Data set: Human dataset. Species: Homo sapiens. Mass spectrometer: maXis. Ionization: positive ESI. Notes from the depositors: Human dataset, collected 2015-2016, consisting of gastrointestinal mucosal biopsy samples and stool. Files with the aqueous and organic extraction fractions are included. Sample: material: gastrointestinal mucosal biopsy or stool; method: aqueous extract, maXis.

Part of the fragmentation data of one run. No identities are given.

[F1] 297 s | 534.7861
280.139	100
120.081	88
110.071	75
169.096	46
393.223	40
209.100	34
141.104	31
129.102	30
262.128	27
281.142	22
279.168	21
308.172	21
251.151	21
223.157	20

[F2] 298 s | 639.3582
221.128	100
129.101	98
171.113	94
120.080	87
187.070	72
166.084	52
143.117	51
136.075	43
185.095	43
228.132	43
471.263	42
211.142	41
200.141	40
183.114	40

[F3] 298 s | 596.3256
201.123	100
229.117	37
183.112	28
185.091	28
129.102	27
404.249	22
173.128	21
167.081	18
157.097	18
300.155	15
104.052	15
276.155	14
258.144	13
202.125	11

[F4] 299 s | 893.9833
229.118	100
201.123	65
893.981	57
714.406	57
714.909	41
404.248	23
185.091	22
715.409	20
276.153	17
503.314	17
426.233	16
280.163	15
780.430	15
779.925	14

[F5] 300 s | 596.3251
201.122	100
229.118	45
129.102	34
185.091	34
183.111	31
404.249	24
157.096	22
173.129	22
167.081	17
300.155	16
104.052	14
258.145	14
276.155	14
280.164	11

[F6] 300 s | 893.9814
229.118	100
714.903	91
129.101	82
714.403	76
201.122	68
893.981	61
104.052	55
404.248	44
157.097	38
185.090	35
183.111	35
130.062	34
503.321	33
120.079	33

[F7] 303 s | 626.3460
623.031	100
626.347	49
624.032	39
129.102	8
541.007	8
144.075	7
133.085	6
540.004	5
166.090	5
177.109	5
542.010	4
221.136	4
477.989	4
622.028	4

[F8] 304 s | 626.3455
623.030	100
624.031	36
626.345	25
133.084	12
541.012	10
144.075	8
622.026	8
177.111	8
129.104	7
542.012	7
456.985	5
539.996	5
477.991	4
159.092	4

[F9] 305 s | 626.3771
623.029	100
624.031	43
133.085	17
129.102	10
541.005	10
177.112	9
622.023	7
146.092	7
102.067	7
477.985	6
542.004	5
159.090	4
476.995	4
120.079	4

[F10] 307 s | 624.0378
622.034	100
540.010	12
477.992	4
558.019	4

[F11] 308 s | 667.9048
622.034	100
133.088	96
177.114	76
144.078	62
166.092	30
188.104	30
221.140	23
623.033	22
129.103	21
540.009	20
175.098	17
136.077	17
197.128	16
155.098	16

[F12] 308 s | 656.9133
133.088	100
177.114	84
144.078	30
102.069	29
124.082	21
173.128	20
131.072	19
110.074	18
155.080	17
221.139	16
136.078	16
201.130	16
146.094	13
213.090	13

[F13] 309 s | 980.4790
283.179	100
402.166	86
539.338	67
515.250	54
260.091	43
331.128	38
346.144	31
540.333	30
702.401	28
357.145	27
384.151	21
186.126	21
403.170	21
258.109	20

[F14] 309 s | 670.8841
670.880	100
133.087	36
177.114	35
144.076	26
129.104	25
136.078	21
166.089	19
227.109	15
120.082	15
622.034	12
213.085	10
623.038	10
102.054	10
158.090	9

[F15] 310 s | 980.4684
283.179	100
402.161	100
539.332	100
384.146	73
515.246	59
331.125	59
129.101	49
260.087	44
702.402	42
487.254	37
540.331	34
374.164	31
244.133	31
399.192	29

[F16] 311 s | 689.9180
133.086	100
166.091	94
177.114	88
144.078	58
188.103	46
540.018	33
120.080	32
129.102	30
187.112	29
159.092	28
146.092	27
155.097	27
210.117	27
221.141	25

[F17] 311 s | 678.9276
133.088	100
177.114	77
124.082	31
129.103	28
102.070	24
175.097	20
134.091	17
159.091	17
110.072	17
131.081	17
341.143	16
221.140	16
144.079	16
127.085	15

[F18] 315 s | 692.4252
129.102	100
133.086	48
136.075	41
110.072	30
602.032	29
155.077	27
102.057	25
235.104	24
157.099	22
227.102	22
540.008	22
622.040	22
120.080	21
252.097	21

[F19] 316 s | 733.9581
133.090	100
177.118	72
188.110	42
144.081	42
166.094	37
129.106	34
136.079	33
210.121	33
254.152	27
265.172	26
221.144	21
199.129	20
226.125	18
175.074	18

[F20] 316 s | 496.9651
133.089	100
177.118	76
144.080	51
277.103	49
331.173	33
147.042	32
188.110	32
160.048	28
152.065	27
233.076	26
221.147	25
166.097	23
284.143	21
137.066	21

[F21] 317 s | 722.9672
133.089	100
129.106	66
177.117	62
136.080	39
120.084	28
110.074	26
221.144	26
187.151	22
169.139	20
260.114	20
166.096	18
173.132	17
201.130	16
228.139	15

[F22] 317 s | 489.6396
133.090	100
177.118	71
102.069	55
144.081	25
134.097	24
131.065	20
155.104	20
126.047	20
221.144	18
166.095	17
146.093	17
152.064	17
124.089	16
139.058	16

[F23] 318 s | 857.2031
260.116	100
129.107	89
187.151	55
373.203	47
215.147	33
149.080	32
186.130	29
104.057	27
790.005	26
726.460	24
300.130	22
725.956	22
401.182	19
201.131	19

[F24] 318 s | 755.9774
133.091	100
177.120	94
144.084	51
188.110	51
129.107	39
166.097	38
221.146	30
136.080	28
110.076	26
232.135	22
201.129	20
131.076	18
210.125	17
124.085	16

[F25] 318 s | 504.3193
133.090	100
177.118	89
144.082	54
221.146	41
166.094	37
102.073	31
152.068	24
240.115	18
232.136	18
188.109	18
174.082	16
284.158	15
463.267	15
437.247	14

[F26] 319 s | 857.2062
260.117	100
129.108	80
187.151	40
373.205	35
149.081	34
104.058	28
215.148	26
136.081	25
201.131	24
186.132	22
790.510	22
244.102	21
401.184	21
300.131	20

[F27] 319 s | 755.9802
133.091	100
144.082	86
177.119	61
155.106	40
110.075	40
188.109	36
221.148	36
120.085	30
136.079	29
129.106	28
157.102	26
166.096	24
239.156	24
201.132	23

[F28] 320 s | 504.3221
133.091	100
177.121	49
146.099	35
120.084	30
155.107	26
124.087	25
102.071	19
437.257	17
131.073	15
188.111	15
129.106	14
419.230	13
168.113	11
381.209	11

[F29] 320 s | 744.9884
133.091	100
129.108	67
177.118	57
227.112	36
636.381	28
213.095	27
120.085	27
185.096	26
197.134	25
169.104	25
239.157	25
212.110	24
521.296	24
404.251	23

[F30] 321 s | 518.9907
133.090	100
177.116	78
144.081	69
221.145	40
102.070	29
166.094	29
188.107	25
131.071	19
152.060	18
419.238	18
124.084	16
393.226	15
155.106	14
254.159	13

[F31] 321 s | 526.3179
133.090	100
144.081	91
177.117	84
166.094	77
221.144	41
147.042	36
102.071	35
174.078	33
138.035	32
196.094	29
175.094	28
188.110	26
124.083	25
210.121	25

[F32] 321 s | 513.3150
133.090	100
177.117	82
102.071	43
144.081	27
507.294	23
124.084	22
146.099	21
437.245	20
511.625	18
166.096	15
175.100	15
481.283	13
393.226	13
178.120	13

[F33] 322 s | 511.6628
133.090	100
177.117	67
102.070	38
124.083	35
120.084	25
146.098	21
131.075	21
221.145	19
393.221	17
166.096	17
155.105	15
144.082	14
168.112	13
496.948	13

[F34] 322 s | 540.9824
133.087	100
144.078	90
177.115	85
166.091	56
210.115	33
138.034	28
174.072	26
199.098	24
188.103	21
110.072	20
147.038	20
182.062	19
240.114	17
493.249	16

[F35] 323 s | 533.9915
133.086	100
177.113	59
144.078	36
166.091	31
221.139	24
188.102	20
210.120	19
102.070	17
124.083	15
174.075	12
152.060	12
175.097	12
437.240	12
243.116	9

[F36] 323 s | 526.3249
133.087	100
177.113	63
124.081	44
221.141	39
144.079	24
102.068	17
188.103	16
166.091	16
155.100	15
146.094	14
305.158	13
168.105	12
393.218	12
178.117	12

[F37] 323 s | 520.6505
133.086	100
102.068	56
177.113	51
124.083	25
146.094	23
155.100	22
481.268	13
134.088	11
331.178	11
103.071	9
117.092	9
219.126	8
437.228	8
89.061	7

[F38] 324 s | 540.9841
133.086	100
177.113	51
144.078	39
102.068	24
221.139	22
166.089	21
155.100	15
138.031	15
146.092	15
134.090	15
251.081	15
124.081	14
232.128	14
393.210	13

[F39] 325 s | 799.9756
136.076	100
129.102	78
120.079	77
133.085	71
166.087	45
110.071	36
143.116	26
177.111	25
155.082	24
155.102	23
606.293	23
237.133	22
104.054	22
211.145	22

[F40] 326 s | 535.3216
133.085	100
102.066	40
124.079	40
177.111	37
146.094	28
129.099	19
155.099	17
183.110	15
144.078	14
115.074	14
117.093	14
136.051	12
113.064	12
110.070	12

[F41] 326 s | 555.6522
177.111	100
133.086	93
144.077	51
102.068	32
166.089	24
155.099	19
124.081	18
199.124	17
146.093	15
210.114	15
221.138	14
178.113	13
174.074	12
117.092	10

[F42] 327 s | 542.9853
133.085	100
124.080	42
177.111	41
102.065	36
166.089	28
393.203	23
188.105	23
138.030	21
146.094	20
437.238	20
185.098	19
144.074	18
221.139	18
110.071	18

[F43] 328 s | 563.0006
133.085	100
177.111	47
188.103	29
166.090	23
144.077	22
124.080	21
146.092	20
221.137	19
102.067	18
155.099	16
175.097	16
437.233	12
174.075	10
391.191	10

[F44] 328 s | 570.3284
177.112	100
133.085	100
221.139	50
144.077	44
188.103	42
146.094	39
124.080	27
155.097	25
102.067	24
210.112	22
138.035	20
265.162	18
331.173	17
437.237	16

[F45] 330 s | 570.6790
133.085	100
102.066	46
177.112	44
124.080	44
221.135	34
155.097	31
159.089	27
144.075	26
166.089	24
188.102	23
129.101	20
199.124	20
110.070	19
324.690	16

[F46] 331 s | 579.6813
133.086	100
177.111	57
102.068	47
124.080	37
155.098	35
146.092	27
144.077	19
129.101	16
166.086	12
168.105	12
221.139	12
188.101	10
111.074	9
159.104	9

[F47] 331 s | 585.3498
133.085	100
177.110	39
102.066	35
124.081	30
144.075	25
146.093	23
558.014	21
168.107	16
221.138	14
155.100	13
188.100	13
199.092	13
166.089	12
229.118	8

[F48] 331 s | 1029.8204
402.159	100
283.174	95
686.397	74
515.245	55
129.101	52
260.087	46
331.122	43
614.309	32
346.144	30
384.147	26
343.701	25
687.395	25
136.073	25
374.164	25

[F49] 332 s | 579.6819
133.086	100
177.113	47
102.067	38
124.080	30
155.097	26
120.078	26
166.089	24
173.133	20
129.102	17
213.089	16
134.090	15
201.122	14
146.092	13
144.076	13

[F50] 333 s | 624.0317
622.029	100
540.005	11
558.014	4
477.988	4
393.970	3

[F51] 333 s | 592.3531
133.086	100
102.067	47
155.098	38
177.111	32
146.094	25
129.101	19
124.081	19
120.083	18
175.096	15
166.090	14
196.090	14
217.106	13
111.070	13
113.056	12

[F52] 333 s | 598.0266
133.085	100
177.110	63
102.068	38
144.077	36
124.080	35
110.069	29
212.101	29
166.091	28
209.103	22
146.094	21
129.103	20
286.138	20
155.098	19
120.078	18

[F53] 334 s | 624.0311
622.029	100
540.005	11
477.987	5
558.014	4
393.969	3

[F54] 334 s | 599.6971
133.085	100
102.066	64
124.079	61
177.112	57
110.072	53
144.076	44
120.080	39
166.086	37
129.104	31
131.078	30
260.195	26
155.097	26
146.090	25
221.141	24

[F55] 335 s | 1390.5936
278.114	100
223.106	96
392.153	94
655.237	79
394.172	72
718.342	71
377.158	70
672.258	64
376.162	63
505.234	60
136.073	59
250.116	57
331.136	57
302.111	56

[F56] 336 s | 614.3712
133.085	100
177.110	70
120.079	43
166.088	36
124.081	35
134.086	28
102.066	27
144.074	24
131.068	22
165.081	21
173.125	20
141.104	19
168.103	19
129.101	17

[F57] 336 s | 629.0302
177.112	100
133.085	94
144.077	65
124.079	55
146.093	49
166.088	45
221.134	36
188.103	34
159.090	32
265.160	31
195.111	30
102.067	26
139.034	25
199.098	24

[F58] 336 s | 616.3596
133.085	100
177.111	67
144.077	43
124.082	41
539.997	31
102.066	30
309.183	30
129.103	30
166.090	30
243.130	28
571.227	25
133.061	25
146.093	24
337.202	24

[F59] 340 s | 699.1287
120.079	100
110.070	95
129.101	75
136.074	70
280.139	68
173.130	65
159.112	56
209.101	55
141.102	54
298.140	49
365.226	46
169.095	45
201.124	44
171.111	43

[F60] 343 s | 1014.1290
388.097	100
643.251	85
501.183	67
572.217	57
502.187	52
660.377	42
231.061	39
201.121	29
273.073	28
315.107	27
473.190	26
355.156	26
756.336	25
159.090	25

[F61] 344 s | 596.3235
136.074	100
129.101	32
207.111	22
199.181	18
235.107	18
293.110	17
260.196	16
230.078	16
227.173	14
527.212	14
199.072	13
441.317	12
438.190	11
367.159	10

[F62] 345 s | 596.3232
136.075	100
129.101	35
207.111	28
235.108	25
284.120	17
199.180	14
293.108	13
169.097	12
199.070	12
270.108	12
157.133	12
260.199	12
265.115	12
227.174	11

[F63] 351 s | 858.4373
213.158	100
129.101	80
185.164	57
120.082	49
136.074	49
226.116	39
312.227	37
213.086	36
171.151	30
284.124	27
280.159	25
104.055	24
157.095	24
211.142	24

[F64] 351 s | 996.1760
129.102	100
315.165	78
643.357	59
120.080	55
643.858	40
226.119	29
183.150	23
243.141	22
316.166	21
644.365	21
572.302	21
240.132	20
373.166	19
865.413	18

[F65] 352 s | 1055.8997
325.185	100
347.190	96
212.101	89
216.096	87
129.102	76
260.160	52
784.451	45
143.116	41
243.131	40
438.273	38
348.197	37
242.148	35
201.123	34
330.165	34

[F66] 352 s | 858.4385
136.077	100
213.159	93
129.102	91
120.083	65
185.162	64
312.226	63
213.090	59
183.151	52
226.156	52
110.069	49
169.132	42
239.093	39
513.278	36
571.338	36

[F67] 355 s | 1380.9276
260.159	100
147.076	45
342.130	34
243.131	33
261.161	30
289.086	26
1051.486	26
174.055	24
272.161	23
130.050	23
343.195	23
658.385	23
532.174	21
173.127	21

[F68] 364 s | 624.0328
622.030	100
540.005	12
477.988	4
558.016	4
393.970	3
475.993	3

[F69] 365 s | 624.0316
622.029	100
540.005	14
477.989	5
558.015	4
475.992	4
393.970	3

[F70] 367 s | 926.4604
120.080	100
136.075	88
129.102	65
260.157	63
243.131	62
356.191	59
357.177	53
242.149	50
374.204	48
244.102	46
159.093	46
204.085	45
126.054	42
358.173	42

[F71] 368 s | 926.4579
129.102	100
120.080	64
110.070	32
213.160	30
136.074	29
159.092	28
213.088	25
257.112	24
260.158	24
356.193	23
212.103	22
243.106	22
187.070	21
215.139	20

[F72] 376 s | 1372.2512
376.169	100
201.106	97
229.100	97
341.145	57
153.102	54
489.253	46
490.252	36
110.071	29
461.256	28
159.092	27
230.110	26
120.082	24
186.122	23
233.164	23

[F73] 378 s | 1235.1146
376.165	100
120.079	91
229.098	71
201.103	46
341.141	46
489.247	37
110.070	31
336.200	29
588.317	26
461.252	26
377.166	25
104.052	24
159.088	21
342.146	20

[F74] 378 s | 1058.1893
524.264	100
129.101	77
342.161	64
231.163	45
411.185	42
1015.503	38
542.278	36
144.078	35
205.092	35
159.085	35
243.134	33
261.144	29
314.162	29
136.071	29

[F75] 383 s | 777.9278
120.080	100
157.133	81
129.101	70
185.127	67
136.075	52
316.169	45
187.108	44
173.126	43
141.103	38
357.211	37
110.070	36
229.116	33
217.138	33
171.111	32

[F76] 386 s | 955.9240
129.101	100
237.134	85
136.074	70
120.080	58
350.216	54
226.155	52
209.135	45
159.090	43
110.071	43
186.125	37
578.811	37
283.145	37
251.142	36
471.327	35

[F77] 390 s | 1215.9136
159.091	100
136.074	68
129.101	59
120.079	40
132.078	34
130.063	28
142.067	26
242.114	25
183.150	23
346.112	22
138.056	22
385.144	22
226.120	20
228.172	20

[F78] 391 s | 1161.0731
129.102	100
120.080	36
228.168	30
233.164	22
243.135	17
215.104	16
201.123	16
244.093	16
261.159	14
215.135	14
187.105	13
285.157	12
457.230	12
604.287	11

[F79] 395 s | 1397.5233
136.075	100
120.082	69
284.122	64
129.102	51
240.097	39
685.109	37
239.113	31
110.069	31
767.670	28
266.160	27
285.125	27
169.102	26
141.101	26
280.160	25

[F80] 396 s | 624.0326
622.030	100
540.006	11
477.989	5
558.016	4
393.970	3
475.994	3

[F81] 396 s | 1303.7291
120.080	100
136.075	98
129.102	74
284.123	67
189.123	57
656.341	42
974.186	38
912.812	33
191.116	32
226.156	31
974.526	30
730.635	29
203.101	29
684.859	28

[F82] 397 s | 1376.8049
120.080	100
284.122	79
136.074	68
189.123	61
129.101	59
656.593	36
684.865	33
731.141	29
912.814	29
731.652	28
730.890	28
731.394	26
684.607	25
712.874	25

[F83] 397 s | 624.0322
622.030	100
540.006	12
477.988	5
558.016	4
393.970	3

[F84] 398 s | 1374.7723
120.080	100
136.075	85
284.123	61
129.102	50
189.124	45
226.156	44
110.071	42
684.862	40
143.117	33
685.115	29
325.189	27
912.484	26
974.185	24
266.161	24

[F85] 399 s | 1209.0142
120.080	100
136.076	64
129.102	45
284.123	45
143.117	29
183.112	26
656.836	25
110.072	25
730.639	24
203.104	20
685.116	20
183.148	18
631.828	18
654.831	17

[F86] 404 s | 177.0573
149.025	100
121.030	36
150.029	12
93.035	4

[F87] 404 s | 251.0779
149.024	100
130.011	36
178.977	29
112.000	22
168.001	22
144.996	21
195.015	21
150.987	19
150.027	19
181.020	19
115.961	18
207.035	16
102.992	15
144.008	14

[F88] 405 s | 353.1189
195.015	100
186.010	44
149.025	43
204.020	42
177.004	32
139.015	22
121.006	22
207.037	19
223.046	19
130.012	15
189.028	15
251.023	11
251.078	11
167.999	10

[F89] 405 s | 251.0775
149.026	100
121.030	24
195.010	18
150.029	17
204.964	15
225.049	15
142.993	15
132.003	15
139.016	15
104.001	14
167.041	13
120.023	13
203.003	13
121.006	13

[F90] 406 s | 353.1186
195.015	100
204.019	85
186.009	50
149.025	41
177.005	21
197.008	20
223.048	17
121.005	15
168.002	15
130.012	15
206.016	13
181.015	13
93.989	13
207.036	11

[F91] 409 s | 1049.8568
129.102	100
245.127	82
201.068	71
217.133	54
400.170	50
120.079	48
173.127	42
270.146	39
201.124	36
246.130	36
272.103	36
358.210	36
173.071	35
401.172	27
